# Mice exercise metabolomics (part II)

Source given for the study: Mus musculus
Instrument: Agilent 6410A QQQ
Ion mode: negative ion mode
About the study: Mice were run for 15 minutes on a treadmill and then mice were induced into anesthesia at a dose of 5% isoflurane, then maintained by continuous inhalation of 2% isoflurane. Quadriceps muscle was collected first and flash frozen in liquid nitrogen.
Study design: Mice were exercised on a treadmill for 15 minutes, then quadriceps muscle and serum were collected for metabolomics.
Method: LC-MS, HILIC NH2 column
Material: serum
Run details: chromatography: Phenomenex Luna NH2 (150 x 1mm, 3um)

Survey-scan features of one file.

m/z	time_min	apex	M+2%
176.048	24.10	1.1e3	-
331.918	24.10	9.5e2	-
318.895	24.10	8.6e2	-
297.825	24.11	1.3e3	-
198.958	24.11	1.1e3	-
290.904	24.11	1.0e3	-
285.103	24.11	9.5e2	-
197.810	24.13	1.8e3	-
155.949	24.13	1.3e3	-
395.874	24.13	1.1e3	-
487.285	24.13	8.1e2	-
184.986	24.13	7.7e2	-
219.847	24.13	7.1e2	-
214.919	24.15	1.9e3	-
157.129	24.15	1.2e3	-
350.864	24.15	8.2e2	-
116.968	24.15	7.3e2	-
248.976	24.16	1.4e3	-
260.920	24.16	1.2e3	-
476.843	24.16	7.5e2	-
337.904	24.18	2.3e3	-
275.016	24.18	7.3e2	-
199.006	24.20	2.3e3	-
380.913	24.20	1.2e3	-
335.907	24.21	2.1e3	-
412.828	24.21	8.3e2	-
230.920	24.21	8.0e2	-
294.893	24.21	7.3e2	-
260.924	24.23	1.3e3	-
329.926	24.25	1.1e3	-
456.834	24.25	1.1e3	-
441.874	24.25	7.4e2	-
257.926	24.28	2.5e3	-
287.914	24.28	1.6e3	-
96.973	24.28	1.5e3	-
397.869	24.28	1.3e3	-
160.845	24.28	1.3e3	-
209.937	24.30	1.6e3	-
257.826	24.30	1.1e3	-
261.058	24.30	8.9e2	-
196.907	24.31	1.5e3	-
534.811	24.31	1.4e3	-
274.884	24.31	1.3e3	-
299.823	24.31	1.1e3	-
442.875	24.31	8.1e2	-
475.846	24.33	9.7e2	-
325.019	24.33	8.9e2	-
289.915	24.35	8.7e2	-
293.897	24.35	7.5e2	-
255.236	24.38	2.4e3	-
395.870	24.38	1.3e3	-
255.825	24.38	1.2e3	-
335.908	24.40	2.0e3	-
259.924	24.40	1.9e3	-
855.977	24.40	7.2e2	-
287.915	24.41	2.2e3	-
160.848	24.41	1.2e3	-
398.866	24.41	1.1e3	-
440.873	24.43	1.8e3	-
316.893	24.45	7.6e2	-
116.966	24.46	9.1e2	-
412.825	24.46	8.5e2	-
121.033	24.46	7.8e2	-
257.931	24.48	2.5e3	-
276.935	24.48	1.3e3	-
290.909	24.48	9.3e2	-
314.909	24.50	2.4e3	-
173.963	24.50	2.3e3	-
272.889	24.50	1.7e3	-
176.050	24.50	1.5e3	-
297.826	24.50	1.3e3	-
439.877	24.50	1.2e3	-
211.935	24.50	8.2e2	-
299.826	24.50	7.9e2	-
174.962	24.51	1.9e3	-
162.842	24.51	1.1e3	-
510.911	24.51	8.1e2	-
364.891	24.53	2.7e3	-
518.852	24.53	1.2e3	-
337.901	24.55	2.2e3	-
440.877	24.55	1.8e3	-
332.919	24.55	1.8e3	-
186.977	24.55	1.0e3	-
272.885	24.56	1.6e3	-
261.057	24.56	1.0e3	-
199.809	24.56	8.7e2	-
503.278	24.56	8.3e2	-
195.814	24.58	1.6e3	-
160.844	24.58	1.1e3	-
260.922	24.60	1.3e3	-
156.951	24.61	1.3e3	-
194.909	24.63	8.8e2	-
310.904	24.65	2.3e3	-
197.810	24.65	1.8e3	-
219.852	24.65	7.1e2	-
234.929	24.66	2.7e3	-
272.890	24.66	1.4e3	-
196.910	24.66	1.3e3	-
157.129	24.66	9.9e2	-
578.825	24.66	8.2e2	-
